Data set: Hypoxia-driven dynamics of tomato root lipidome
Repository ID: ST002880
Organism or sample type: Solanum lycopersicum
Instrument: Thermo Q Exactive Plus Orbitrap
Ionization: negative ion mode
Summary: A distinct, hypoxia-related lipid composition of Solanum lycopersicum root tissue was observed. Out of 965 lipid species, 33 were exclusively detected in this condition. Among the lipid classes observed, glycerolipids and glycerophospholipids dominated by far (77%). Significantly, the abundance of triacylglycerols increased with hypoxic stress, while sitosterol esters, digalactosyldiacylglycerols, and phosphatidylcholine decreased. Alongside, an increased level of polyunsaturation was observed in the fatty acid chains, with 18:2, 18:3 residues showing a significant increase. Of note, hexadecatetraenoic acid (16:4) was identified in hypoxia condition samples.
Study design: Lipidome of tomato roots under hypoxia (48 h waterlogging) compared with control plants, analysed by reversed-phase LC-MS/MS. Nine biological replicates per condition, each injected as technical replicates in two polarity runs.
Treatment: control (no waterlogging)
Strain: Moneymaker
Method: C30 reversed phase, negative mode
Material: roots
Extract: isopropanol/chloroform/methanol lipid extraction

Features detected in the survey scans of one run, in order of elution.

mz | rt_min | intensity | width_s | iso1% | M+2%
130.9278 | 38.50 | 5.1e5 | 13 | - | -
242.9058 | 38.50 | 4.1e5 | 6 | - | -
332.8552 | 38.50 | 3.7e5 | 11 | - | -
235.0848 | 38.50 | 2.9e5 | 18 | - | -
275.8957 | 38.50 | 1.8e5 | 6 | - | -
116.9238 | 38.50 | 1.7e5 | 32 | - | -
115.8780 | 38.50 | 1.6e5 | 11 | - | -
116.8860 | 38.50 | 1.6e5 | 18 | - | -
161.9176 | 38.50 | 1.4e5 | 16 | - | -
237.0803 | 38.50 | 1.3e5 | 8 | - | -
161.8847 | 38.50 | 1.1e5 | 19 | - | -
294.1797 | 38.50 | 9.4e4 | 14 | - | -
158.9091 | 38.50 | 8.3e4 | 18 | - | -
415.8815 | 38.50 | 7.5e4 | 9 | - | -
333.8562 | 38.53 | 6.5e5 | 14 | - | -
188.8871 | 38.53 | 6.1e5 | 16 | - | -
187.8881 | 38.53 | 5.9e5 | 14 | - | -
159.8929 | 38.53 | 4.7e5 | 16 | - | -
160.8917 | 38.53 | 4.6e5 | 26 | - | -
335.8564 | 38.53 | 4.3e5 | 14 | - | -
330.8572 | 38.53 | 4.3e5 | 16 | - | -
236.0828 | 38.53 | 2.7e5 | 26 | - | -
144.0656 | 38.53 | 2.7e5 | 13 | - | -
164.8945 | 38.53 | 2.7e5 | 18 | - | -
115.9230 | 38.53 | 2.1e5 | 24 | - | -
246.8238 | 38.53 | 1.8e5 | 9 | - | -
193.0379 | 38.53 | 1.5e5 | 38 | - | -
244.8231 | 38.53 | 1.4e5 | 8 | - | -
243.8241 | 38.53 | 1.2e5 | 11 | - | -
240.8252 | 38.53 | 1.2e5 | 11 | - | -
144.8968 | 38.53 | 9.9e4 | 11 | - | -
140.8988 | 38.53 | 9.0e4 | 11 | - | -
159.8839 | 38.53 | 7.7e4 | 19 | - | -
196.8784 | 38.53 | 7.6e4 | 14 | - | -
162.8925 | 38.55 | 6.3e5 | 26 | - | -
184.8891 | 38.55 | 4.9e5 | 16 | - | -
156.8939 | 38.55 | 4.0e5 | 27 | - | -
186.8874 | 38.55 | 3.7e5 | 14 | - | -
189.8883 | 38.55 | 3.3e5 | 18 | - | -
192.8898 | 38.55 | 3.2e5 | 16 | - | -
158.8922 | 38.55 | 2.3e5 | 16 | - | -
128.9273 | 38.55 | 2.0e5 | 13 | - | -
146.8974 | 38.55 | 1.1e5 | 16 | - | -
143.8980 | 38.55 | 8.6e4 | 13 | - | -
119.9334 | 38.55 | 7.5e4 | 14 | - | -
206.8504 | 38.55 | 7.4e4 | 14 | - | -
161.8931 | 38.58 | 2.5e5 | 26 | - | -
194.8827 | 38.58 | 8.6e4 | 13 | - | -
158.9771 | 38.61 | 3.8e5 | 16 | - | -
193.9309 | 38.61 | 1.3e5 | 57 | - | -
107.9250 | 38.61 | 9.3e4 | 24 | - | -
209.8493 | 38.61 | 7.9e4 | 14 | - | -
147.9201 | 38.63 | 5.0e5 | 110 | - | -
115.8792 | 38.63 | 1.9e5 | 18 | - | -
148.9380 | 38.66 | 1.8e5 | 32 | - | -
117.9178 | 38.69 | 7.3e5 | 13 | - | -
115.9236 | 38.69 | 1.9e5 | 64 | - | -
144.9283 | 38.69 | 1.3e5 | 45 | - | -
146.9221 | 38.71 | 7.6e5 | 18 | - | -
362.8758 | 38.71 | 1.7e5 | 43 | - | -
115.9593 | 38.71 | 1.6e5 | 11 | - | -
199.8826 | 38.71 | 1.0e5 | 29 | - | -
115.9150 | 38.74 | 1.7e5 | 33 | - | -
115.9600 | 38.74 | 1.7e5 | 22 | - | -
144.9788 | 38.74 | 1.0e5 | 40 | - | -
116.9687 | 38.74 | 1.0e5 | 30 | - | -
144.9175 | 38.77 | 1.2e5 | 29 | - | -
144.8670 | 38.77 | 9.0e4 | 14 | - | -
114.9328 | 38.79 | 7.9e5 | 11 | - | -
117.9178 | 38.79 | 7.7e5 | 10 | - | -
146.9222 | 38.79 | 6.5e5 | 11 | - | -
144.9163 | 38.82 | 1.2e5 | 49 | - | -
117.9238 | 38.87 | 2.2e5 | 53 | - | -
158.8922 | 38.87 | 1.1e5 | 27 | - | -
100.9246 | 38.90 | 5.6e5 | 8 | - | -
115.8782 | 38.90 | 1.6e5 | 5 | - | -
115.8789 | 38.98 | 1.6e5 | 14 | - | -
175.9587 | 39.03 | 8.5e4 | 45 | - | -
114.9328 | 39.06 | 6.7e5 | 11 | - | -
144.9281 | 39.08 | 1.3e5 | 54 | - | -
117.9178 | 39.11 | 7.0e5 | 32 | - | -
115.8800 | 39.11 | 1.2e5 | 30 | - | -
144.9798 | 39.11 | 9.5e4 | 32 | - | -
116.9691 | 39.11 | 7.7e4 | 16 | - | -
189.0075 | 39.14 | 9.0e4 | 75 | - | -
100.9246 | 39.16 | 4.4e5 | 14 | - | -
116.9238 | 39.24 | 1.1e5 | 21 | - | -
144.9164 | 39.27 | 1.2e5 | 40 | - | -
144.8670 | 39.30 | 8.6e4 | 26 | - | -
232.0436 | 39.32 | 6.1e5 | 6 | 13 | -
279.0722 | 39.32 | 1.5e5 | 8 | - | -
219.0143 | 39.32 | 1.1e5 | 13 | - | -
112.9979 | 39.32 | 9.3e4 | 45 | - | -
117.9178 | 39.59 | 6.6e5 | 13 | - | -
144.9166 | 39.62 | 1.1e5 | 35 | - | -
115.9152 | 39.64 | 1.6e5 | 42 | - | -
115.9236 | 39.70 | 1.5e5 | 48 | - | -
115.9606 | 39.70 | 1.3e5 | 14 | - | -
144.8670 | 39.70 | 8.2e4 | 16 | - | -
100.9246 | 39.72 | 4.3e5 | 22 | - | -
